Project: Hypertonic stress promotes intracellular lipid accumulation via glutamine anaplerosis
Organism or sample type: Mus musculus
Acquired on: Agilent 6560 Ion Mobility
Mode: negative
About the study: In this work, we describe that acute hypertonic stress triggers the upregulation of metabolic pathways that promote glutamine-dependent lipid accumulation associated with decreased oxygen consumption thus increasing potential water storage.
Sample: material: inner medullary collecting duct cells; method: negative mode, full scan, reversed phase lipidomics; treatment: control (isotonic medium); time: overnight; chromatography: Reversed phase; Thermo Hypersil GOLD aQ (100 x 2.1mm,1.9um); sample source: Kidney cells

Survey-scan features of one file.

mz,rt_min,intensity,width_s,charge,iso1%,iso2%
619.0272,3.49,1.0e4,43,1,36,96
485.0152,3.49,9.6e3,46,-,-,-
697.0359,3.49,9.4e3,34,-,-,-
463.0151,3.49,9.4e3,53,-,-,-
557.0242,3.49,9.3e3,46,-,-,-
425.0103,3.49,8.9e3,37,-,-,-
475.0160,3.49,8.8e3,49,-,-,-
737.0402,3.49,8.5e3,42,-,-,-
721.0398,3.49,8.3e3,41,-,-,-
473.0117,3.51,1.1e4,49,-,-,-
555.0196,3.51,1.1e4,40,-,-,-
633.0290,3.51,1.1e4,36,-,-,-
693.0344,3.51,1.1e4,35,-,-,-
527.0208,3.51,1.1e4,41,-,-,-
661.0313,3.51,1.1e4,38,1,37,92
625.0302,3.51,1.0e4,40,-,-,-
361.0076,3.51,9.8e3,53,-,-,-
403.0105,3.51,9.6e3,54,-,-,-
677.0329,3.51,9.4e3,38,1,34,102
667.0330,3.51,8.8e3,38,-,-,-
757.0423,3.51,8.8e3,40,-,-,-
326.9996,3.51,8.7e3,36,-,-,-
765.0425,3.51,8.3e3,46,-,-,-
839.0474,3.51,7.9e3,39,-,-,-
413.0101,3.53,1.1e4,47,-,-,-
492.3170,3.53,1.0e4,13,-,-,-
409.0067,3.53,9.7e3,55,-,-,-
647.0298,3.53,9.5e3,41,-,-,-
507.0183,3.53,9.4e3,45,-,-,-
461.0161,3.53,9.2e3,51,-,-,-
541.0222,3.53,9.1e3,48,-,-,-
657.0335,3.53,8.9e3,44,-,-,-
296.9995,3.53,8.9e3,51,-,-,-
615.0275,3.53,8.8e3,47,-,-,-
743.0394,3.53,8.8e3,39,1,45,-
254.9872,3.53,8.6e3,20,-,-,-
751.0410,3.53,8.5e3,41,-,-,-
589.0255,3.53,8.4e3,22,-,-,-
761.0401,3.53,8.4e3,46,-,-,-
212.9971,3.53,8.1e3,71,-,-,-
